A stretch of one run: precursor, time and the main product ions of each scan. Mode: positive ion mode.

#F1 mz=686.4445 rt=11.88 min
(134.999, 4)
(423.260, 4)
(475.284, 6)
(481.290, 3)
(670.790, 4)
(671.459, 4)
(686.450, 100)

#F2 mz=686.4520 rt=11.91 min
(132.988, 3)
(134.999, 6)
(394.251, 3)
(423.266, 3)
(475.288, 4)
(481.310, 3)
(533.332, 3)
(539.349, 3)
(591.366, 3)
(649.413, 4)
(670.780, 5)
(671.115, 6)
(671.458, 3)
(683.435, 3)
(686.450, 100)

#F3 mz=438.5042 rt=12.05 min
(132.990, 5)
(135.004, 16)
(438.505, 100)

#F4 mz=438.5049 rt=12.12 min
(132.987, 4)
(135.002, 20)
(371.159, 4)
(438.505, 100)

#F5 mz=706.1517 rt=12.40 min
(337.103, 11)
(365.138, 36)
(371.244, 6)
(447.298, 9)
(706.150, 100)

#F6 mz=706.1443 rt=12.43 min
(90.977, 6)
(337.101, 5)
(365.136, 32)
(621.411, 5)
(706.147, 100)

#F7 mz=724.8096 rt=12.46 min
(87.049, 7)
(135.003, 9)
(176.063, 9)
(452.289, 6)
(685.451, 11)
(686.438, 11)
(687.438, 7)
(709.466, 15)
(709.820, 7)
(724.816, 100)

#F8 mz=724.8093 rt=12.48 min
(135.002, 13)
(337.104, 5)
(423.258, 5)
(452.297, 9)
(685.435, 10)
(686.432, 6)
(710.141, 7)
(724.815, 100)

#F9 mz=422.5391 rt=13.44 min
(100.994, 13)
(131.001, 100)
(149.010, 81)
(150.017, 8)
(167.022, 45)
(246.899, 10)
(292.926, 8)
(331.953, 14)
(373.962, 9)
(415.972, 13)

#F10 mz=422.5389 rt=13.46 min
(98.974, 13)
(112.990, 17)
(116.986, 12)
(131.001, 79)
(149.012, 100)
(164.983, 14)
(167.022, 39)
(247.908, 6)
(269.939, 6)
(290.011, 6)
(331.952, 10)
(393.980, 7)
(413.976, 9)
(415.967, 7)

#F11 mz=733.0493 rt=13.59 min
(115.037, 11)
(131.003, 28)
(149.012, 30)
(167.022, 17)
(377.020, 46)
(386.023, 15)
(602.027, 9)
(622.031, 100)
(623.035, 15)
(641.003, 8)
(644.012, 87)
(645.018, 14)

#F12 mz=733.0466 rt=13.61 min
(131.001, 22)
(149.010, 28)
(167.022, 23)
(377.020, 52)
(386.019, 10)
(602.018, 18)
(622.027, 100)
(623.030, 20)
(644.008, 81)
(645.004, 10)

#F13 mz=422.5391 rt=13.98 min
(131.002, 100)
(149.012, 98)
(167.022, 65)
(377.018, 17)

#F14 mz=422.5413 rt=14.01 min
(131.003, 74)
(149.013, 100)
(150.017, 12)
(167.024, 45)
(287.950, 12)
(393.973, 22)

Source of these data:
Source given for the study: food metagenome
Instrument: maXis
Study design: A survey of commercially available and homemade beverages (beer, wine, spirits, coffee, tea, milk, juices, soda, kombucha) profiled by untargeted LC-MS/MS for a global foodomics reference. Samples are different beverage types without designed replicates or interventions.
Beverage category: syrah, red
Method: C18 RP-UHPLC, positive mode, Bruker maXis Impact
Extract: ethanol extraction
Material: Lorimar 2013 Grenache, Syrah, 13.5% AV
Title: GFOP beverage
Repository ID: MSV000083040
